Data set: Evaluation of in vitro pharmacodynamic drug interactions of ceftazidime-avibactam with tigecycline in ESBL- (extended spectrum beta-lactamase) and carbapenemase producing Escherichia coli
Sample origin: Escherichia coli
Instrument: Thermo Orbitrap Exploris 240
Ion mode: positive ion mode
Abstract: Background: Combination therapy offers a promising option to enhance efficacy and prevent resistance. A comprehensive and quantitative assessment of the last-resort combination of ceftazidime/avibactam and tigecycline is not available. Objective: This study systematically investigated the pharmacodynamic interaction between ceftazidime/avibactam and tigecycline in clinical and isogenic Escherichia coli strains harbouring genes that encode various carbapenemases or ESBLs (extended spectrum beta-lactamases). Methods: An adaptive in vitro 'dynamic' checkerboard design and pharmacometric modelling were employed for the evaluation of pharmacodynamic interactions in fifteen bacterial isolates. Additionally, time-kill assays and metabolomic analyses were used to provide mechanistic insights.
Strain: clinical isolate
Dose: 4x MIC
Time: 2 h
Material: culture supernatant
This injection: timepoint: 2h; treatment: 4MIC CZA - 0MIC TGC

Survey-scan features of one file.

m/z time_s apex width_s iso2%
211.144 369 3.1e6 6 -
470.297 369 2.8e6 8 -
491.250 369 2.6e6 7 -
287.173 369 2.4e6 6 -
593.326 369 2.3e6 6 -
183.149 369 1.8e6 6 -
245.149 369 1.0e6 8 -
505.276 369 7.5e5 6 -
609.300 369 6.6e5 5 -
71.544 369 5.4e5 6 -
348.203 370 6.8e6 14 -
511.323 370 1.2e6 6 -
465.231 370 1.0e6 11 -
197.128 370 9.8e5 8 -
228.418 370 5.3e5 15 -
728.418 370 5.2e5 7 -
443.250 371 4.5e6 14 -
400.219 371 2.8e6 12 -
645.380 371 2.0e6 7 -
352.186 371 1.6e6 7 -
556.333 371 1.2e6 8 -
511.219 371 6.4e5 17 -
204.136 371 5.7e5 10 -
185.128 372 7.7e5 10 -
302.207 372 6.8e5 12 -
313.121 372 6.5e5 9 -
659.396 372 5.3e5 7 -
152.054 373 6.6e6 6 -
574.344 373 3.0e6 16 -
457.265 373 2.1e6 15 -
481.205 373 6.7e5 10 -
231.097 373 5.9e5 10 -
229.118 373 5.6e5 14 -
157.133 374 2.5e6 9 -
60.055 374 9.3e5 4 -
588.359 374 9.2e5 7 -
203.145 374 7.1e5 7 -
369.249 375 8.8e5 9 -
733.433 375 7.6e5 7 -
586.363 375 7.5e5 11 -
396.210 375 6.8e5 7 -
209.128 376 2.4e6 11 -
599.375 376 8.7e5 6 -
412.184 376 6.0e5 7 -
227.152 376 5.8e5 11 -
433.276 376 5.4e5 6 -
60.056 377 2.1e6 7 -
683.371 377 8.3e5 19 -
508.287 377 7.9e5 7 -
473.282 377 7.3e5 7 -
555.244 377 1.0e6 15 -
456.208 378 8.8e5 7 -
452.190 378 8.0e5 11 -
132.103 378 7.6e5 4 -
674.386 378 7.6e5 7 -
436.216 378 7.5e5 13 -
414.234 379 4.2e6 10 -
585.360 379 2.7e6 10 -
419.261 379 1.5e6 8 -
487.195 379 1.0e6 12 -
431.250 379 9.0e5 7 -
399.223 379 6.8e5 12 -
449.239 380 5.7e6 12 -
74.060 380 1.6e6 4 -
215.144 380 9.2e5 9 -
471.221 380 9.1e5 13 -
60.055 380 8.5e5 6 -
226.130 381 3.5e6 6 -
441.234 381 3.0e6 16 -
172.097 381 2.4e6 6 -
215.146 381 1.4e6 9 -
200.103 381 1.3e6 16 -
429.270 381 1.2e6 8 -
216.136 381 1.2e6 9 -
472.276 381 1.0e6 8 -
157.097 381 9.4e5 8 -
217.143 381 8.4e5 6 -
145.108 382 4.8e6 6 -
320.171 382 4.7e6 6 -
491.250 382 3.7e6 8 -
582.324 382 2.9e6 9 -
130.050 382 2.1e6 10 -
444.245 382 1.0e6 10 -
462.234 382 9.9e5 9 -
191.118 382 9.8e5 6 -
197.128 382 8.9e5 6 -
361.210 382 7.1e5 8 -
86.095 382 6.1e5 8 -
228.417 382 5.9e5 11 -
645.417 382 5.2e5 7 -
398.168 383 6.1e6 7 9
382.194 383 5.8e6 7 -
719.417 383 4.6e6 5 8
243.134 383 3.4e6 22 -
741.399 383 1.4e6 5 -
638.339 383 1.1e6 8 -
212.037 383 1.1e6 6 -
575.347 383 9.7e5 18 -
225.123 383 7.5e5 12 -
757.373 383 7.5e5 6 -
415.266 383 7.4e5 5 -
217.146 383 5.2e5 13 -
90.055 384 1.1e6 31 -
592.354 384 6.8e5 7 -
675.391 384 5.9e5 12 -
233.197 384 5.5e5 10 -
380.193 385 2.2e6 9 -
288.191 385 8.9e5 33 -
281.149 386 3.7e6 7 -
74.060 386 2.2e6 10 -
234.146 386 1.7e6 10 -
126.077 386 1.7e6 7 -
74.059 386 7.9e5 13 -
169.133 386 7.5e5 11 -
187.144 387 5.0e6 13 -
271.105 387 1.3e6 7 -
366.202 387 1.2e6 7 -
255.131 388 3.7e6 8 -
233.142 388 1.6e6 13 -
397.255 388 7.2e5 10 -
287.160 388 5.4e5 6 -
530.318 389 7.2e5 21 -
430.140 389 5.6e5 5 -
346.197 389 1.1e6 12 -
97.076 389 8.4e5 13 -
414.166 389 7.4e5 6 -
456.245 390 1.5e6 8 -
148.097 390 1.1e6 19 -
556.333 390 7.3e5 12 -
415.255 390 6.3e5 12 -
521.271 391 1.7e6 6 -
387.260 391 8.8e5 6 -
313.122 391 8.0e5 6 -
241.154 391 7.9e5 37 -
488.253 391 7.7e5 20 -
214.155 391 6.9e5 12 -
366.213 391 6.6e5 32 -
413.239 391 5.1e5 12 -
376.186 392 2.6e6 7 -
432.153 392 1.2e6 5 -
462.232 392 1.2e6 9 -
419.250 392 8.6e5 8 -
478.205 392 6.9e5 7 -
118.091 392 6.5e5 11 -
416.179 393 1.3e6 6 -
353.179 393 9.6e5 7 -
199.108 393 8.5e5 13 -
598.318 393 7.7e5 10 -
289.115 393 5.3e5 9 -
545.328 393 5.1e5 7 -
455.249 394 1.5e6 7 -
369.153 394 7.8e5 8 -
175.108 394 7.1e5 6 -
74.023 394 5.2e5 17 -
331.197 395 3.6e6 7 -
118.083 395 2.0e6 5 -
412.182 395 1.8e6 6 -
448.276 395 1.6e6 6 -
529.261 395 9.7e5 6 -
344.145 395 8.3e5 6 -
256.165 395 5.2e5 7 -
529.297 397 2.9e6 7 -
245.160 397 1.7e6 7 -
83.049 397 1.4e6 6 -
551.279 397 6.5e5 7 -
316.186 398 6.5e6 28 -
318.202 398 4.3e6 11 -
421.265 398 1.7e6 6 -
518.318 398 1.4e6 7 -
405.156 398 9.2e5 6 -
287.179 398 8.9e5 10 -
403.255 398 7.7e5 6 -
435.281 398 6.6e5 6 -
326.168 399 3.6e6 6 -
342.142 399 2.9e6 6 -
308.158 399 1.3e6 6 -
119.083 399 1.3e6 11 -
324.132 399 9.7e5 6 -
516.302 399 7.1e5 8 -
607.365 399 5.2e5 5 -
76.094 400 2.7e6 12 -
661.375 400 1.1e6 6 -
396.153 400 9.0e5 5 -
344.254 400 6.2e5 8 -
123.103 401 3.7e6 12 -
275.207 401 2.4e6 40 -
338.168 401 1.7e6 9 -
380.179 401 1.2e6 6 -
156.077 401 1.1e6 9 -
354.142 401 1.1e6 18 -
118.068 401 1.0e6 7 -
245.149 401 9.4e5 12 -
313.132 401 8.8e5 11 -
409.205 401 6.7e5 8 -
673.375 401 5.9e5 5 -
80.049 401 5.4e5 10 -
429.270 402 1.5e6 5 -
475.221 402 1.1e6 6 -
600.334 402 8.7e5 10 -
245.124 402 8.1e5 12 -
683.371 402 7.5e5 8 -
705.353 402 5.3e5 9 -
300.203 402 3.8e6 9 -
553.333 402 2.6e6 17 -
181.097 402 1.5e6 10 -
383.240 402 1.4e6 7 -
116.053 402 1.1e6 4 -
319.205 402 7.3e5 11 -
340.184 402 6.2e5 9 -
198.123 403 5.0e6 9 -
344.145 403 4.8e6 5 -
178.086 403 1.4e6 6 -
366.127 403 1.1e6 6 -
116.085 403 7.0e5 18 -
484.287 404 3.1e6 7 6
459.208 404 2.6e6 6 -
305.113 404 1.4e6 5 -
312.166 404 1.2e6 6 -
317.190 404 1.1e6 29 -
72.072 404 6.0e5 4 -
361.154 404 5.3e5 8 -
483.169 405 7.1e5 5 -
131.081 406 6.6e5 7 -
431.249 407 5.7e5 12 -
260.160 408 3.6e6 6 -
200.114 408 2.5e6 7 -
535.227 408 1.5e6 7 -
171.113 408 1.1e6 15 -
228.416 408 1.1e6 19 -
282.142 408 1.0e6 6 -
375.224 408 9.8e5 6 -
292.165 409 5.2e6 8 -
519.253 409 3.0e6 7 -
514.171 409 1.8e6 6 -
399.108 409 1.5e6 7 -
68.049 409 7.9e5 8 -
461.260 410 5.6e6 6 -
228.145 410 4.3e6 7 -
330.202 410 2.7e6 6 -
376.190 410 1.1e6 6 -
296.158 410 1.1e6 5 -
483.242 410 8.4e5 4 -
568.308 410 6.1e5 12 -
274.176 411 5.6e6 6 -
199.144 411 1.1e6 6 -
211.105 411 7.5e5 8 -
339.166 411 6.6e5 5 -
171.149 411 5.3e5 7 -
116.087 412 5.0e6 7 -
286.212 412 3.4e6 11 -
381.153 412 1.1e6 8 -
116.104 412 1.1e6 13 -
74.078 412 9.8e5 14 -
570.324 412 7.6e5 7 -
633.380 412 6.9e5 4 -
574.343 412 5.1e5 10 -
365.179 413 2.8e6 9 -
116.052 413 2.2e6 7 -
412.189 413 1.3e6 7 -
757.373 413 9.1e5 4 -
182.081 413 9.1e5 8 -
417.234 413 8.5e5 8 -
645.417 413 8.5e5 5 -
724.384 413 8.3e5 6 -
303.131 413 7.6e5 5 -
640.354 414 6.0e6 5 -
398.168 414 5.2e6 6 -
741.399 414 4.5e6 6 -
702.402 414 4.1e6 5 -
185.165 414 2.2e6 6 -
475.276 414 1.8e6 7 -
148.060 414 9.6e5 6 -
517.297 414 8.2e5 5 -
70.057 414 5.2e5 15 -
318.144 415 6.0e6 9 -
213.159 415 4.1e6 6 -
143.118 415 3.2e6 9 -
572.328 415 2.9e6 7 -
746.428 415 1.3e6 5 -
312.166 415 1.0e6 7 -
783.412 415 9.8e5 4 -
361.209 415 9.5e5 6 -
677.349 415 8.9e5 6 -
247.129 415 8.3e5 5 -
261.144 415 5.5e5 7 -
717.402 415 5.8e6 5 -
458.192 415 3.4e6 6 -
195.087 415 2.0e6 9 -
739.383 415 1.6e6 4 -
399.235 415 1.2e6 7 -
228.418 415 1.1e6 9 -
555.313 415 8.7e5 13 -
400.255 415 6.0e5 6 -
700.386 416 1.6e6 6 -
271.129 416 1.1e6 5 -
515.282 416 9.8e5 5 -
71.062 416 9.5e5 15 -
68.049 416 7.1e5 7 -
359.194 416 6.6e5 7 -
147.113 416 5.8e5 85 -
380.179 417 5.7e6 5 -
715.386 417 5.6e6 4 -
570.312 417 1.6e6 5 -
396.153 417 1.3e6 5 -
744.413 417 1.3e6 5 -
737.368 417 9.6e5 4 -
629.349 417 5.1e5 4 -
346.197 418 2.7e6 6 -
272.160 419 6.5e6 7 -
503.271 419 6.7e5 6 -
275.124 420 1.9e6 5 -
366.177 420 1.9e6 7 -
388.227 420 1.8e6 17 -
240.134 420 1.4e6 12 -
442.197 420 1.3e6 6 -
451.218 420 8.7e5 5 -
513.237 420 8.5e5 7 -
237.087 422 6.0e6 10 -
146.060 422 6.8e5 8 -
187.108 423 3.4e6 19 -
495.244 423 2.2e6 6 -
400.219 423 1.8e6 7 91
431.250 423 8.6e5 10 -
177.102 423 7.3e5 5 -
425.179 423 7.3e5 14 -
347.171 423 5.7e5 8 -
281.160 424 2.9e6 7 -
409.205 424 2.1e6 14 -
599.339 424 1.7e6 11 -
217.118 424 1.5e6 18 -
491.253 424 9.8e5 6 -
301.119 424 5.9e5 5 -
469.203 424 5.1e5 8 -
378.169 425 3.7e6 5 6
246.145 425 1.2e6 6 -
509.260 425 1.2e6 5 -
267.134 425 1.0e6 7 -
374.192 425 6.7e5 6 -
310.176 425 6.5e5 19 -
317.181 425 5.6e5 6 -
507.244 426 1.4e6 24 -
446.189 426 5.9e5 6 -
229.143 426 5.2e5 7 -
382.197 427 2.6e6 8 -
74.060 427 6.2e5 30 -
459.255 427 6.1e5 6 -
477.237 428 1.1e6 12 -
302.182 428 1.0e6 6 -
470.260 428 7.2e5 6 -
417.180 428 6.3e5 6 -
334.197 428 5.7e5 6 -
286.176 428 5.5e5 19 -
339.166 428 5.4e5 8 -
90.055 428 1.0e6 13 -
566.292 428 8.3e5 9 -
173.092 428 5.7e5 8 -
399.235 429 3.6e6 11 -
104.053 429 1.5e6 13 -
489.255 429 9.1e5 8 -
116.087 429 5.3e5 8 -
272.197 430 5.8e6 6 -
513.281 430 3.6e6 9 6
496.287 430 1.7e6 10 -
230.092 430 1.1e6 10 -
356.145 430 9.5e5 7 -
394.197 430 5.5e5 5 -
483.292 430 5.3e5 8 -
463.216 431 1.4e6 10 -
358.160 431 1.4e6 6 -
313.121 431 1.2e6 6 -
173.128 432 3.4e6 4 -
523.239 432 1.4e6 5 -
321.168 432 9.8e5 6 -
131.118 432 6.0e5 50 -
143.118 433 2.4e6 7 -
171.113 433 8.3e5 9 -
557.260 434 4.9e6 5 6
70.064 434 2.8e6 7 -
280.131 434 1.8e6 5 -
301.115 434 1.1e6 6 -
69.784 434 7.3e5 6 -
665.349 434 5.9e5 7 -
622.307 434 5.6e5 5 -
71.068 435 1.0e6 7 -
220.131 435 8.3e5 10 -
60.043 435 6.0e5 9 -
607.308 436 7.6e5 5 -
568.297 436 7.5e5 7 -
329.181 437 5.1e6 6 -
447.244 437 4.2e6 6 -
571.417 437 3.0e6 8 -
692.360 437 2.1e6 5 -
527.282 437 1.5e6 22 -
251.114 437 1.1e6 7 -
69.070 437 9.1e5 4 -
475.239 437 7.9e5 5 -
189.118 437 6.9e5 7 -
260.160 438 1.4e6 5 -
285.101 438 1.0e6 7 -
276.134 438 8.2e5 4 -
